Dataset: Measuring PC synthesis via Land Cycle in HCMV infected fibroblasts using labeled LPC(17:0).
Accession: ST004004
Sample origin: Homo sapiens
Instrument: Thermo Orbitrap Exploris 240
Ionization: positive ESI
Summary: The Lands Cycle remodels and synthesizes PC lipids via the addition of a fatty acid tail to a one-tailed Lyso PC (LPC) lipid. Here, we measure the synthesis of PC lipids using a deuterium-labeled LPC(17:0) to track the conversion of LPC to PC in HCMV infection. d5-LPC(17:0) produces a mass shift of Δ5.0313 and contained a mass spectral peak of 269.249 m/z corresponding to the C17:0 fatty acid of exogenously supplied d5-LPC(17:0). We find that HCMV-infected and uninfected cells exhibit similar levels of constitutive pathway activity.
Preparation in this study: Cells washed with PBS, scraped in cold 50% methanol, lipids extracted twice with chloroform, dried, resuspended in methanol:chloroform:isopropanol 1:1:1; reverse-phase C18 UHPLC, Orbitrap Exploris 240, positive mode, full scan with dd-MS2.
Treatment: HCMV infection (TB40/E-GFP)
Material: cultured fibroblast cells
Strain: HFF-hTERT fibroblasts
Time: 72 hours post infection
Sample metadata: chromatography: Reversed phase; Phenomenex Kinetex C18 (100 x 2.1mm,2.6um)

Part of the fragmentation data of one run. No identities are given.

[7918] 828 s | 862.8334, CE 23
peaks <- data.frame(moz = c(102.1276, 157.8250, 433.4332, 608.3171, 622.1879, 731.8182, 743.6227, 775.7737),
  y = c(100, 6, 5, 5, 6, 5, 6, 6))

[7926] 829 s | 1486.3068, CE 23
peaks <- data.frame(moz = c(207.2051, 231.9295, 310.1983, 347.1030, 447.2512, 456.3337, 1004.0275, 1194.8615, 1419.5482),
  y = c(75, 73, 74, 84, 85, 86, 86, 100, 88))

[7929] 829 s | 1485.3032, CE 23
peaks <- data.frame(moz = c(202.0889, 241.9700, 687.5142, 1265.8497),
  y = c(100, 54, 64, 55))

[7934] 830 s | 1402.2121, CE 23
peaks <- data.frame(moz = c(202.0656, 369.3001, 397.3312, 398.3360, 425.3629, 426.3669, 453.3946, 454.3972, 528.4858, 529.4974, 645.5853, 770.6752, 771.6841, 799.7161, 827.7435, 915.8044, 943.8271, 971.8618, 999.8942, 1157.9850, 1186.0217, 1213.0442, 1214.0481, 1215.0549, 1241.0740, 1242.0812, 1243.0902, 1270.1135),
  y = c(7, 25, 88, 12, 82, 13, 35, 10, 9, 35, 6, 9, 31, 32, 8, 9, 23, 25, 10, 6, 30, 8, 91, 10, 9, 100, 8, 6))

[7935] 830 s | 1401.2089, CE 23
peaks <- data.frame(moz = c(160.1169, 243.1955, 245.3090, 369.2999, 397.3309, 425.3626, 453.3928, 509.4728, 527.4823, 769.6699, 787.6782, 797.7020, 824.6323, 825.7343, 843.7397, 913.7848, 923.8049, 941.8179, 951.8395, 969.8484, 997.8793, 1063.3605, 1155.9796, 1184.0028, 1212.0361, 1213.0333, 1240.0675, 1241.0737),
  y = c(4, 4, 4, 34, 71, 62, 29, 6, 31, 27, 4, 29, 4, 11, 5, 8, 4, 27, 10, 28, 7, 4, 5, 28, 100, 10, 81, 8))

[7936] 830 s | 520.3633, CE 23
peaks <- data.frame(moz = c(88.0682, 99.8750, 110.9916, 112.8933, 203.0705, 207.1321, 473.6700, 517.9087),
  y = c(75, 100, 81, 81, 70, 72, 85, 79))

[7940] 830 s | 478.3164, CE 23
peaks <- data.frame(moz = c(51.1048, 57.1335, 66.1162, 93.9485, 126.5876, 129.8096, 142.1074, 183.2832),
  y = c(90, 80, 80, 83, 100, 78, 77, 85))

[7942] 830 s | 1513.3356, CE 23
peaks <- data.frame(moz = c(164.3280, 176.8737, 200.6550, 231.3159, 361.7326, 540.7078, 711.6005, 863.8823, 1060.6582, 1140.8174, 1172.3386, 1306.5204),
  y = c(74, 72, 70, 87, 87, 75, 77, 91, 77, 90, 88, 100))

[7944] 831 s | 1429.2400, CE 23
peaks <- data.frame(moz = c(369.3004, 397.3309, 425.3624, 453.3934, 454.3985, 481.4236, 527.4818, 643.5669, 769.6690, 797.6971, 825.7322, 853.7628, 913.7847, 923.8060, 941.8157, 951.8372, 969.8470, 970.8522, 979.8740, 997.8782, 1025.9111, 1155.9750, 1184.0013, 1212.0344, 1240.0669, 1241.0723, 1268.0978, 1269.1104),
  y = c(22, 58, 66, 53, 5, 25, 27, 7, 16, 23, 10, 5, 14, 9, 30, 7, 42, 5, 7, 40, 16, 6, 13, 45, 100, 12, 94, 16))

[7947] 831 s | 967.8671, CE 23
peaks <- data.frame(moz = c(127.9824, 134.8924, 176.8397, 202.0890, 599.5021, 685.6061, 711.6265, 967.8660),
  y = c(1, 1, 1, 1, 1, 1, 2, 100))

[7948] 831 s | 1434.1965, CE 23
peaks <- data.frame(moz = c(351.2387, 446.4287, 586.9214, 672.9189, 798.3099, 1084.6498, 1119.8301, 1275.5609, 1434.1941),
  y = c(7, 7, 6, 7, 7, 8, 6, 8, 100))

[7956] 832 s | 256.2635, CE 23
peaks <- data.frame(moz = c(256.1864, 256.2633),
  y = c(1, 100))

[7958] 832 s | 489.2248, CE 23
peaks <- data.frame(moz = c(96.0081, 96.0126, 130.9562, 377.1888, 433.2513, 489.2249),
  y = c(1, 1, 1, 2, 2, 100))

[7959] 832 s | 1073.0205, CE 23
peaks <- data.frame(moz = c(124.9507, 208.0189, 256.7669, 277.1383, 499.0463, 814.6008, 1024.4529, 1039.5302),
  y = c(85, 97, 89, 78, 97, 91, 93, 100))

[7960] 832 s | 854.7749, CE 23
peaks <- data.frame(moz = c(89.9921, 135.1176, 147.1164, 172.1044, 190.1361, 260.1641, 320.3824, 339.6842, 369.3517, 394.0948, 407.7311, 470.4098, 581.5396, 584.4498),
  y = c(6, 6, 8, 6, 6, 6, 7, 6, 100, 6, 7, 6, 7, 7))

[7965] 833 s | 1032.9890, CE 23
peaks <- data.frame(moz = c(151.9969, 162.0467, 354.6528, 504.9927, 645.1763),
  y = c(73, 83, 86, 100, 86))

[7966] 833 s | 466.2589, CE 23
peaks <- data.frame(moz = c(50.6653, 55.0903, 55.0923, 88.9995, 92.8077, 224.4068, 240.6476, 307.5168),
  y = c(83, 100, 85, 89, 97, 82, 88, 84))

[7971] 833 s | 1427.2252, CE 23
peaks <- data.frame(moz = c(191.9657, 397.3314, 425.3621, 453.3930, 481.4248, 525.4659, 530.5764, 559.1123, 565.0420, 613.6673, 795.6853, 872.5119, 939.7985, 967.8314, 995.8679, 1210.0171, 1238.0518, 1266.0798),
  y = c(18, 43, 66, 50, 21, 21, 16, 17, 16, 17, 21, 14, 23, 46, 27, 46, 100, 50))

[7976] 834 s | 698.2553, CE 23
peaks <- data.frame(moz = c(90.0188, 102.1276, 147.8783, 192.8815, 194.0219, 209.0481, 220.1853, 221.0841, 239.0947, 282.6962, 295.1030, 357.3610, 369.1213, 397.3311, 509.4560, 537.4860),
  y = c(8, 100, 7, 8, 8, 9, 8, 13, 11, 7, 15, 8, 19, 16, 40, 19))

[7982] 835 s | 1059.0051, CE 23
peaks <- data.frame(moz = c(116.9807, 149.1232, 208.1156, 303.0055, 554.0138, 634.3632, 1033.9011),
  y = c(84, 81, 93, 86, 84, 100, 93))

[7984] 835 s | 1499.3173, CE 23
peaks <- data.frame(moz = c(218.0144, 258.0489, 550.3639, 737.4943, 1029.4871),
  y = c(74, 77, 100, 82, 77))

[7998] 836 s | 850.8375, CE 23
peaks <- data.frame(moz = c(102.1279, 268.9178, 299.6888, 320.3535, 434.9156, 520.3228, 551.5032, 577.5182, 578.5245),
  y = c(40, 8, 8, 7, 8, 9, 36, 100, 11))

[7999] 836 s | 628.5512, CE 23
peaks <- data.frame(moz = c(117.1388, 247.1943, 312.3705, 388.8512, 388.8838, 414.1906, 533.0309),
  y = c(87, 98, 100, 95, 85, 99, 89))

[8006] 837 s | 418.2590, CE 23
peaks <- data.frame(moz = c(69.8787, 90.0039, 287.0081, 378.8516, 418.2602),
  y = c(62, 58, 66, 57, 100))

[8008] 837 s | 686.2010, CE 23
peaks <- data.frame(moz = c(107.9497, 201.0462, 203.0705, 221.0852, 223.0811, 239.0951, 295.1032, 342.0190, 353.8148, 355.0695, 356.0715, 357.0682, 359.0276, 360.0283, 361.0279, 429.0893, 430.0907, 431.0868, 491.0540, 526.0205, 686.2008),
  y = c(6, 6, 6, 9, 6, 17, 11, 7, 5, 38, 19, 35, 27, 14, 19, 42, 32, 100, 6, 7, 11))

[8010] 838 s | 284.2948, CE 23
peaks <- data.frame(moz = c(284.2947),
  y = c(100))

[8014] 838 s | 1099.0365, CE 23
peaks <- data.frame(moz = c(137.0768, 202.0657, 206.0600, 265.9649, 292.1075, 895.9022, 1046.4932),
  y = c(60, 100, 62, 56, 59, 66, 66))

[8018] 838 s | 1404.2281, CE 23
peaks <- data.frame(moz = c(186.9345, 369.2997, 397.3318, 398.3340, 425.3630, 426.3663, 453.3926, 494.4007, 531.5126, 778.1714, 917.8129, 945.8420, 946.8524, 973.8796, 974.8859, 1189.0345, 1216.0564, 1217.0664, 1244.0981, 1245.1028, 1340.6626),
  y = c(8, 34, 58, 25, 63, 32, 29, 9, 12, 10, 10, 18, 30, 25, 42, 32, 11, 100, 30, 97, 9))

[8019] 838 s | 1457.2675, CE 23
peaks <- data.frame(moz = c(151.1651, 171.1498, 248.7188, 281.3484, 369.2995, 370.3062, 397.3323, 404.0291, 425.3633, 434.8819, 453.3955, 481.4252, 668.3750, 769.6620, 882.7747, 968.2339, 969.8445, 997.8890, 1025.9083, 1187.5625, 1199.4534, 1212.0547, 1240.0706, 1266.4739, 1268.0968, 1296.1331),
  y = c(17, 16, 22, 18, 26, 22, 38, 16, 52, 21, 39, 56, 16, 19, 21, 16, 23, 30, 37, 18, 18, 24, 32, 18, 68, 100))

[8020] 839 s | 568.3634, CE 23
peaks <- data.frame(moz = c(61.0638, 230.2761, 285.1981, 483.2735, 522.6186),
  y = c(46, 48, 50, 100, 51))

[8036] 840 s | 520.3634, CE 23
peaks <- data.frame(moz = c(104.1440, 172.8625, 173.9869, 333.0781),
  y = c(93, 100, 100, 88))

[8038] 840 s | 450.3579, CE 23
peaks <- data.frame(moz = c(74.9543, 92.9060, 100.1111, 103.9848, 126.0849, 171.9693, 342.0987, 388.1974, 407.8405),
  y = c(83, 94, 89, 77, 99, 100, 95, 89, 88))

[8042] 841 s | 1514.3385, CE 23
peaks <- data.frame(moz = c(273.3442, 311.9487, 362.8920, 379.1206, 458.3715, 761.5649),
  y = c(79, 86, 82, 82, 88, 100))

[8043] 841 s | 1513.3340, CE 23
peaks <- data.frame(moz = c(199.0236, 206.1106, 260.0623, 272.5127, 279.6896, 380.5776, 396.8487, 497.4426, 503.3076, 734.9500, 952.1769, 977.5602, 1069.4403, 1152.9126, 1201.6715, 1205.9636),
  y = c(93, 100, 96, 91, 92, 86, 76, 86, 93, 96, 85, 86, 89, 84, 83, 95))

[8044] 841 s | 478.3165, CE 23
peaks <- data.frame(moz = c(55.2758, 85.7784, 95.7299, 96.2437, 96.3457, 96.3500, 103.5611, 112.1119, 119.2852, 130.2012, 133.5418, 148.5738, 175.6877, 188.1570, 466.3221),
  y = c(91, 92, 85, 83, 79, 81, 100, 73, 84, 98, 89, 83, 88, 85, 86))

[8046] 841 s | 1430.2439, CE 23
peaks <- data.frame(moz = c(369.3001, 397.3312, 398.3354, 425.3626, 426.3679, 453.3937, 454.3964, 481.4246, 511.4866, 528.4849, 529.4984, 645.5803, 771.6835, 799.7157, 827.7468, 915.8021, 943.8322, 971.8606, 999.8943, 1027.9247, 1186.0159, 1214.0464, 1241.0781, 1242.0808, 1243.0784, 1269.1090, 1270.1115, 1271.1188),
  y = c(23, 51, 9, 68, 13, 56, 13, 18, 7, 9, 26, 8, 25, 30, 16, 8, 19, 24, 17, 7, 16, 45, 9, 100, 8, 8, 84, 9))

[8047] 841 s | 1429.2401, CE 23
peaks <- data.frame(moz = c(369.2999, 397.3312, 425.3626, 453.3935, 454.3970, 481.4255, 527.4826, 643.5651, 769.6707, 797.6994, 825.7321, 853.7675, 913.7864, 923.8020, 941.8187, 942.8180, 951.8375, 952.8418, 969.8488, 997.8783, 1025.9083, 1155.9788, 1184.0067, 1212.0353, 1240.0657, 1241.0654, 1268.1000, 1269.0962),
  y = c(27, 68, 84, 70, 5, 23, 41, 10, 23, 33, 13, 7, 9, 8, 22, 7, 13, 5, 28, 26, 14, 5, 18, 41, 100, 15, 92, 17))

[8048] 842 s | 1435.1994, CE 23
peaks <- data.frame(moz = c(186.2031, 317.1276, 390.4662, 547.5914, 1435.2013),
  y = c(9, 12, 10, 11, 100))

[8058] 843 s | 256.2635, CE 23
peaks <- data.frame(moz = c(256.2632),
  y = c(100))

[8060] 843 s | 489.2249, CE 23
peaks <- data.frame(moz = c(97.8819, 193.7891, 215.2670, 346.7201, 385.7935, 418.9962, 433.2507, 489.2250),
  y = c(1, 1, 1, 1, 1, 2, 2, 100))

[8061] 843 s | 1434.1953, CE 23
peaks <- data.frame(moz = c(398.3358, 425.3630, 426.3640, 482.4295, 1244.0885, 1245.0919, 1273.1180, 1434.1949),
  y = c(1, 1, 1, 1, 1, 1, 1, 100))

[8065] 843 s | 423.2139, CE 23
peaks <- data.frame(moz = c(50.9754, 89.0597, 100.0524, 104.9869, 202.0657, 281.1565, 423.2141),
  y = c(1, 2, 1, 1, 2, 1, 100))

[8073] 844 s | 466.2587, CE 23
peaks <- data.frame(moz = c(55.0736, 179.2283, 202.0890, 250.9510, 272.9248, 425.2703),
  y = c(55, 50, 100, 51, 51, 67))

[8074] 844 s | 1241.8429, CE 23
peaks <- data.frame(moz = c(198.2539, 221.0848, 225.0432, 239.0953, 240.0941, 253.8325, 281.0508, 297.0828, 299.0620, 300.0623, 336.9921, 355.0697, 356.0712, 371.1002, 391.0516, 429.0870, 430.0894, 431.0861, 507.0308, 729.3370, 1125.1356),
  y = c(14, 57, 23, 37, 15, 14, 40, 15, 43, 15, 17, 100, 50, 23, 13, 68, 50, 19, 15, 15, 18))

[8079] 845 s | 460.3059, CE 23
peaks <- data.frame(moz = c(176.1445, 322.7059, 328.7666, 396.3369),
  y = c(92, 100, 98, 91))

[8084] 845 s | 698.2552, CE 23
peaks <- data.frame(moz = c(102.1277, 118.1171, 211.9806, 239.0943, 295.1033, 369.1221, 397.3312, 453.3927, 481.4255, 509.4568, 537.4884, 603.2537),
  y = c(100, 16, 14, 39, 58, 44, 30, 20, 27, 47, 35, 16))

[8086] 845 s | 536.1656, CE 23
peaks <- data.frame(moz = c(57.9138, 281.0510, 299.0624, 299.0823, 350.2828, 415.0360),
  y = c(17, 33, 100, 18, 18, 49))

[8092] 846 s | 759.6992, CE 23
peaks <- data.frame(moz = c(184.0730, 200.2294, 221.0845, 239.0947, 281.0504, 282.0507, 295.1038, 299.0615, 300.0624, 301.0597, 342.0182, 355.0702, 356.0715, 357.0685, 360.0287, 361.0304, 391.3542, 415.0367, 416.0367, 417.0353, 429.0874, 430.0891, 431.0868, 502.0062, 503.1089, 504.1082, 505.1061, 759.6989),
  y = c(3, 1, 2, 3, 6, 2, 1, 13, 6, 2, 1, 4, 2, 2, 1, 1, 12, 2, 3, 2, 6, 8, 4, 1, 5, 9, 4, 100))

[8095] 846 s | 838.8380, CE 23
peaks <- data.frame(moz = c(91.0224, 102.1277, 103.9589, 130.1675, 170.0348, 217.1985, 239.9737, 246.9521, 342.0017, 343.3255, 385.0442, 481.4682, 637.0596, 644.9883),
  y = c(10, 100, 13, 9, 10, 10, 9, 10, 11, 10, 10, 13, 9, 11))

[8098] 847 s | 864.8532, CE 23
peaks <- data.frame(moz = c(102.1277, 107.9668, 144.0135, 297.3419, 595.5170, 630.1947, 675.9256, 738.6229),
  y = c(100, 4, 6, 4, 4, 4, 5, 5))

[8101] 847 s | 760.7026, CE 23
peaks <- data.frame(moz = c(184.0734, 225.0428, 239.0950, 281.0512, 282.0511, 283.0493, 299.0614, 300.0630, 301.0594, 341.0195, 355.0696, 357.0680, 359.0290, 361.0262, 391.3546, 392.3579, 412.9411, 415.0377, 416.0394, 417.0371, 429.0871, 430.0892, 431.0876, 503.1058, 504.1044, 505.1048, 506.1031, 760.7022),
  y = c(17, 2, 4, 3, 3, 3, 16, 6, 9, 2, 6, 4, 5, 5, 10, 10, 2, 3, 3, 3, 4, 5, 9, 3, 2, 8, 2, 100))
